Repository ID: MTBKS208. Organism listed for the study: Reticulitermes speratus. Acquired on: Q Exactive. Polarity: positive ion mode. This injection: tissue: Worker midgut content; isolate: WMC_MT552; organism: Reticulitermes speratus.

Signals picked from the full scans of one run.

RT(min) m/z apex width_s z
46.81 537.7470 2.5e4 19 -
46.81 535.8248 2.4e4 12 -
46.81 328.0814 2.2e4 45 -
46.81 912.8033 2.1e4 12 -
46.81 306.2636 2.1e4 68 -
46.85 360.9904 7.8e4 8 -
46.85 335.2215 2.4e4 43 -
46.85 630.7710 2.4e4 12 -
46.88 817.6707 1.1e5 8 1
46.88 801.6957 2.9e4 21 -
46.91 332.9596 2.3e4 171 -
46.95 549.4881 7.4e4 12 -
46.95 304.9996 2.5e4 16 -
46.95 359.9935 2.4e4 74 -
46.95 445.0540 2.2e4 101 -
46.98 945.7327 7.7e4 10 1
47.02 269.2473 3.2e4 41 -
47.02 364.9864 3.0e4 74 -
47.05 790.5896 3.3e4 49 -
47.05 575.5036 2.8e4 12 -
47.05 263.0913 2.5e4 147 -
47.08 696.6862 5.9e4 8 -
47.11 947.7469 5.2e4 10 1
47.11 980.6934 2.8e4 8 -
47.11 659.5147 2.2e4 26 -
47.15 445.1201 5.6e4 80 -
47.15 366.2275 2.2e4 24 -
47.18 841.7268 1.2e5 10 1
47.18 831.6846 3.7e4 26 -
47.18 601.5199 2.9e4 8 -
47.18 225.2005 2.6e4 8 -
47.18 679.3350 2.6e4 86 -
47.18 372.1013 2.3e4 35 -
47.22 236.1129 2.5e4 15 -
47.22 703.5404 2.3e4 28 -
47.22 244.0605 2.1e4 122 -
47.25 513.0904 2.1e4 36 -
47.28 338.0089 2.9e4 286 -
47.30 832.6878 2.8e4 26 -
47.30 457.2715 2.3e4 20 -
47.33 304.2336 4.5e4 30 -
47.36 710.7028 4.0e4 9 1
47.39 304.2299 6.2e4 44 -
47.39 412.1778 2.2e4 67 -
47.42 893.7579 5.4e4 13 1
47.51 446.0070 2.2e4 33 -
47.57 431.2384 2.6e4 26 -
47.59 304.2716 2.3e4 28 -
47.62 310.9773 2.7e4 35 -
47.65 304.2665 6.3e4 54 -
47.65 914.8187 4.8e4 27 1
47.65 597.8042 3.4e4 28 -
47.65 465.3343 2.4e4 27 -
47.69 566.5706 2.2e4 40 -
47.77 845.7005 4.4e4 20 1
47.77 255.2317 3.0e4 9 -
47.81 237.1849 1.0e5 1032 -
47.81 982.7061 6.4e4 9 -
47.81 926.8178 5.3e4 8 -
47.81 241.2036 4.4e4 43 -
47.81 318.2275 2.8e4 21 -
47.81 378.2638 2.4e4 32 -
47.81 344.0343 2.2e4 147 -
47.84 578.5229 1.3e5 8 -
47.84 331.0020 1.1e5 956 -
47.84 877.8949 9.6e4 8 -
47.84 289.2275 7.6e4 141 -
47.84 943.7269 5.6e4 9 -
47.84 468.3049 5.0e4 9 -
47.84 965.7227 4.4e4 9 -
47.84 371.1676 4.2e4 13 -
47.84 474.1357 3.8e4 25 -
47.84 422.2902 3.7e4 25 -
47.84 388.3422 3.6e4 25 -
47.84 725.7229 3.6e4 13 -
47.84 452.3221 3.4e4 36 -
47.84 239.1642 3.4e4 15 -
47.84 306.2637 3.1e4 23 -
47.84 241.1797 2.9e4 59 -
47.84 251.0467 2.9e4 243 -
47.84 297.0825 2.9e4 73 -
47.84 533.3414 2.9e4 22 -
47.84 289.2366 2.9e4 17 -
47.84 237.1637 2.6e4 34 -
47.84 304.3064 2.6e4 21 -
47.87 570.4578 6.8e4 59 -
47.87 225.7041 6.1e4 9 -
47.87 321.2466 4.5e4 52 -
47.87 1008.7246 4.5e4 8 -
47.87 687.2027 4.2e4 31 -
47.87 835.2413 3.7e4 25 -
47.87 225.9549 3.5e4 9 -
47.87 307.2558 3.2e4 25 -
47.87 239.1489 3.2e4 17 -
47.87 335.9718 2.5e4 71 -
47.90 930.8471 8.5e4 16 -
47.90 228.2322 7.2e4 1026 1
47.90 251.2004 6.9e4 23 -
47.90 253.1797 5.9e4 199 -
47.90 329.1206 5.8e4 649 -
47.90 251.1277 5.0e4 233 -
47.90 423.2754 4.2e4 13 -
47.90 446.1211 2.5e4 19 -
47.90 615.4873 2.5e4 42 -
47.93 371.3156 5.0e4 156 -
47.93 565.5668 4.7e4 32 -
47.93 241.2161 3.4e4 44 -
47.93 265.1436 3.1e4 15 -
47.93 304.2996 3.0e4 22 -
47.93 593.5984 2.4e4 116 -
47.96 453.2063 2.2e4 107 -
47.99 724.7188 2.7e4 8 -
47.99 950.7673 2.6e4 20 -
47.99 458.1617 2.4e4 23 -
48.07 895.7738 1.2e5 10 1
48.07 838.7862 9.5e4 19 1
48.07 869.7580 6.6e4 13 1
48.10 929.8370 8.3e4 21 -
48.10 949.7631 3.9e4 18 -
48.10 511.8296 2.1e4 84 -
48.10 481.9374 2.1e4 86 -
48.15 304.2716 2.6e4 21 -
48.17 304.2628 3.1e4 24 -
48.23 937.7626 3.0e4 14 1
48.26 916.8343 1.1e5 15 1
48.26 738.7342 4.4e4 10 1
48.28 403.0018 2.6e4 74 -
48.28 310.9773 2.5e4 78 -
48.34 304.2336 4.2e4 35 -
48.47 239.1277 2.3e4 216 -
48.61 852.8024 1.1e5 12 1
48.61 269.0630 4.6e4 319 -
48.61 302.1962 2.2e4 32 -
48.64 605.5505 2.5e4 6 -
48.64 304.3055 2.3e4 52 -
48.64 304.1867 2.2e4 21 -
48.67 232.1543 2.2e4 27 -
48.72 414.2696 3.4e4 120 -
48.75 287.2049 2.3e4 18 -
48.78 935.8043 3.8e4 11 1
48.84 913.7630 4.2e4 9 1
48.84 939.7791 4.2e4 11 1
48.95 304.2989 2.3e4 23 -
48.97 956.8650 3.4e4 12 1
49.04 304.2336 4.3e4 25 -
49.14 304.2716 2.8e4 72 -
49.17 944.8656 4.4e4 10 1
49.19 888.8377 2.3e4 8 1
49.21 260.1538 2.4e4 10 -
49.24 281.2474 2.3e4 85 -
49.31 304.2337 4.6e4 21 -
49.36 927.7793 1.2e5 9 1
49.36 911.8042 3.9e4 9 1
49.39 880.8327 5.2e4 9 1
49.43 840.5699 4.5e4 16 1
49.46 953.7943 4.5e4 14 1
49.56 920.8646 3.7e4 22 1
49.56 227.2006 2.6e4 79 -
49.56 680.4805 2.6e4 59 -
49.63 958.8807 2.3e4 13 1
49.79 914.5889 3.9e4 18 -
49.82 915.5901 3.7e4 18 1
50.01 417.9779 2.3e4 33 -
50.04 304.2337 4.9e4 71 -
50.06 934.8801 6.2e4 9 1
50.09 908.8644 2.9e4 16 1
50.09 960.8964 2.5e4 21 1
50.28 304.2716 2.7e4 14 -
50.39 399.3468 2.2e4 139 -
50.41 304.3061 2.7e4 17 -
50.41 344.0343 2.3e4 47 -
50.67 304.3093 2.1e4 13 -
50.70 630.7707 2.9e4 30 -
50.72 936.8962 2.6e4 25 1
50.77 421.1500 3.4e4 316 -
50.83 235.1693 1.0e5 1006 -
50.86 950.9114 2.2e4 17 -
50.92 247.0938 3.4e4 198 -
51.02 328.0814 2.7e4 33 -
51.05 304.1905 3.9e4 89 -
51.12 252.1018 2.1e4 56 -
51.15 445.2883 3.9e4 19 -
51.15 453.7844 2.4e4 15 -
51.18 276.2168 4.4e4 185 -
51.18 431.2384 2.6e4 67 -
51.18 304.1999 2.2e4 28 -
51.24 964.9275 2.4e4 10 -
51.29 304.3090 3.0e4 14 -
51.29 304.2717 2.7e4 67 -
51.35 311.1103 3.9e4 69 -
51.38 392.9937 2.9e4 27 -
51.53 251.1493 6.1e4 888 -
51.53 223.0965 5.4e4 916 -
51.53 304.3034 3.2e4 11 -
51.61 304.2246 2.4e4 25 -
51.64 304.2337 4.4e4 32 -
51.64 226.1802 4.0e4 73 -
51.67 663.4537 2.7e4 129 -
51.70 304.3006 2.7e4 10 -
51.70 564.3593 2.4e4 25 -
51.73 272.1857 2.2e4 80 -
51.79 304.2716 2.7e4 29 -
51.79 417.9779 2.2e4 61 -
51.82 255.2318 2.9e4 78 -
51.82 966.7110 2.7e4 18 -
51.88 489.3142 2.2e4 23 -
51.91 344.2278 2.1e4 49 -
51.94 394.3528 5.2e4 418 -
51.99 237.1120 3.0e4 61 -
52.05 304.2989 2.5e4 29 -
52.05 1040.7296 2.5e4 13 -
52.05 356.2792 2.2e4 110 -
52.09 270.2791 2.9e4 177 -
52.09 303.2171 2.3e4 47 -
52.12 269.1747 2.6e4 238 -
52.16 304.3063 2.3e4 10 -
52.21 336.2379 2.2e4 102 -
52.24 245.1747 4.1e4 178 -
52.29 483.4084 2.2e4 90 -
52.46 251.1852 3.2e4 349 -
52.48 297.2424 2.2e4 72 -
52.48 412.0742 2.2e4 154 -
52.54 280.1624 1.0e5 1374 1
52.54 343.1729 7.4e4 781 -
52.63 630.7707 3.6e4 26 -
52.63 304.3027 2.3e4 21 -
52.63 243.1591 2.3e4 317 -
52.63 521.7724 2.3e4 67 -
52.66 287.2374 2.2e4 55 -
52.66 223.1692 2.2e4 355 -
52.70 385.2197 9.2e4 661 -
52.72 615.4874 2.1e4 137 -
52.76 232.0060 2.7e4 15 -
52.76 302.1962 2.2e4 199 -
52.79 255.1590 2.3e4 326 -
52.82 398.0219 2.6e4 8 -
52.85 658.5102 5.6e4 365 -
52.91 233.1535 2.6e4 161 -
52.98 263.0913 2.2e4 22 -
53.01 304.2336 5.4e4 32 -
53.05 304.2299 6.5e4 695 -
53.08 228.1959 1.2e5 883 -
53.08 283.2254 3.6e4 403 -
53.08 589.8952 2.5e4 25 -
53.11 287.2372 2.1e4 27 -
53.14 304.2988 2.4e4 22 -
53.16 239.2005 2.3e4 266 -
53.29 358.9953 2.2e4 26 -
53.39 443.0945 2.2e4 59 -
53.39 487.8717 2.2e4 9 -
53.39 584.8221 2.2e4 29 -
53.52 283.2630 2.6e4 165 -
53.56 321.2060 3.7e4 66 -
53.56 363.9943 2.2e4 62 -
53.62 284.2948 7.3e4 636 -
53.62 304.2626 4.3e4 26 -
53.62 225.1485 3.5e4 389 -
53.62 273.2060 2.2e4 299 -
53.71 304.3017 2.8e4 61 -
53.74 438.3790 5.8e4 779 -
53.74 304.3069 2.8e4 55 -
53.74 690.8281 2.7e4 11 -
53.74 304.1872 2.7e4 9 -
53.77 687.8779 4.3e4 15 -
53.77 484.8976 3.0e4 47 -
53.80 304.2665 6.9e4 103 -
53.80 238.1882 2.1e4 83 -
53.87 834.2400 3.9e4 29 -
53.87 455.9969 2.2e4 51 -
53.87 396.0298 2.1e4 142 -
53.95 703.5401 2.1e4 26 -
54.04 687.8776 5.1e4 10 -
54.04 552.8744 2.8e4 10 -
54.07 378.2640 2.6e4 150 -
54.14 327.0779 1.1e5 970 -
54.14 439.9887 2.2e4 20 -
54.20 505.2442 2.7e4 320 -
54.24 285.2981 2.1e4 148 -
54.28 370.1298 2.2e4 68 -
54.31 431.2385 2.2e4 105 -
54.34 379.0975 3.9e4 122 -
54.37 258.2426 2.6e4 223 -
54.37 304.1892 2.3e4 18 -
54.41 537.5357 2.2e4 90 -
54.44 226.1591 2.3e4 190 -
54.47 236.1129 2.3e4 395 -
54.50 289.1405 3.6e4 80 -
54.50 229.1992 2.7e4 408 -
54.54 465.8666 2.3e4 16 -
54.54 421.0248 2.2e4 35 -
54.60 304.3025 2.6e4 23 -
54.63 463.1972 2.8e4 110 -
54.63 659.5139 2.8e4 30 -
54.63 262.1653 2.7e4 200 -
54.67 526.4317 6.5e4 506 -
54.67 627.8204 3.1e4 14 -
54.67 385.3507 2.6e4 150 -
54.70 614.1815 2.2e4 14 -
54.74 272.1857 2.4e4 52 -
54.77 481.0159 2.4e4 48 -
54.77 285.2426 2.1e4 72 -
54.80 527.4351 2.7e4 26 -
54.84 253.0339 4.9e4 317 -
54.91 332.2794 2.2e4 72 -
54.95 321.0323 2.3e4 20 -
55.02 292.1329 2.7e4 147 -
55.11 271.2267 4.1e4 273 -
55.11 445.4082 2.4e4 291 -
55.18 489.0095 3.1e4 193 -
55.18 648.0101 2.4e4 37 -
55.21 244.1907 5.7e4 579 -
55.21 304.1886 2.6e4 20 -
55.24 512.8482 2.2e4 76 -
55.27 304.2663 6.2e4 22 -
55.27 343.2842 4.9e4 470 -
55.27 234.0912 2.8e4 46 -
55.27 265.2161 2.2e4 217 -
55.31 380.0562 3.3e4 109 -
55.31 790.5891 3.1e4 31 -
55.38 369.1251 4.2e4 433 -
55.38 304.3092 2.8e4 41 -
55.38 612.0978 2.2e4 92 -
55.48 558.1017 2.3e4 144 -
55.51 627.8203 3.4e4 27 -
55.51 762.2196 2.4e4 193 -
55.55 398.0221 2.3e4 150 -
55.55 387.1359 2.2e4 269 -
55.62 287.2377 2.1e4 25 -
55.69 384.3471 7.1e4 667 -
55.72 394.0685 6.3e4 267 -
55.72 702.5366 4.4e4 352 -
55.72 335.0847 3.9e4 51 -
55.72 539.9539 2.3e4 71 -
55.72 747.5670 2.2e4 30 -
55.76 304.2990 2.4e4 60 -
55.76 360.9546 2.1e4 12 -
55.87 583.9940 4.1e4 86 -
55.87 231.1591 2.7e4 415 -
55.87 361.9937 2.5e4 49 -
55.87 494.9472 2.3e4 84 -
55.98 222.1700 3.1e4 177 -
56.01 439.3822 2.3e4 82 -
56.01 582.8313 2.2e4 55 -
56.01 244.0194 2.1e4 26 -
56.05 304.2664 7.2e4 119 -
56.05 249.2060 3.7e4 153 -
56.05 249.1848 3.1e4 64 -
56.05 254.2115 2.6e4 519 -
56.08 304.2336 5.1e4 255 -
56.08 273.1849 4.5e4 469 -
56.11 260.0344 3.0e4 49 -
56.11 304.2717 2.9e4 17 -
56.11 485.0111 2.5e4 55 -
56.15 615.4877 2.9e4 79 -
56.15 416.1787 2.8e4 40 -
56.15 335.2214 2.3e4 212 -
56.15 542.1274 2.2e4 69 -
56.18 239.1641 3.2e4 110 -
56.23 384.0173 2.3e4 178 -
56.30 571.4613 2.9e4 161 -
56.30 304.1929 2.7e4 56 -
56.33 482.4053 7.2e4 274 -
56.33 690.8290 3.5e4 10 -
56.33 644.8223 3.2e4 28 -
56.36 687.8780 6.6e4 28 -
56.36 627.8191 4.5e4 8 -
56.40 630.7702 6.2e4 28 -
56.40 304.2984 2.1e4 19 -
56.43 256.2634 4.3e4 553 -
56.43 304.3061 2.3e4 53 -
56.55 270.2143 2.8e4 222 -
56.61 552.8742 3.0e4 30 -
56.61 535.7518 2.3e4 55 -
56.65 377.0184 1.1e5 321 -
56.65 382.0219 5.2e4 283 -
56.68 245.0952 4.4e4 259 -
56.68 512.8488 2.8e4 52 -
56.68 223.0636 2.8e4 54 -
56.68 471.8463 2.6e4 47 -
56.68 489.8676 2.4e4 23 -
56.68 239.1278 2.3e4 30 -
56.68 835.2406 2.3e4 74 -
56.68 601.9138 2.2e4 93 -
56.76 274.2739 4.0e4 97 -
56.76 376.9830 2.5e4 71 -
56.80 386.2227 2.4e4 113 -
56.80 389.9518 2.2e4 115 -
56.83 312.0684 3.6e4 65 -
56.83 304.2628 2.9e4 22 -
56.83 341.0656 2.6e4 122 -
56.87 367.9904 2.4e4 43 -
56.87 532.8557 2.3e4 214 -
56.87 595.8825 2.2e4 49 -
56.90 391.0704 5.1e4 234 -
56.90 350.3265 3.3e4 199 -
56.90 262.0687 3.1e4 213 -
56.90 648.0102 2.3e4 105 -
56.94 513.0902 1.2e5 374 -
56.94 242.0348 3.7e4 241 -
56.94 835.2401 2.7e4 33 -
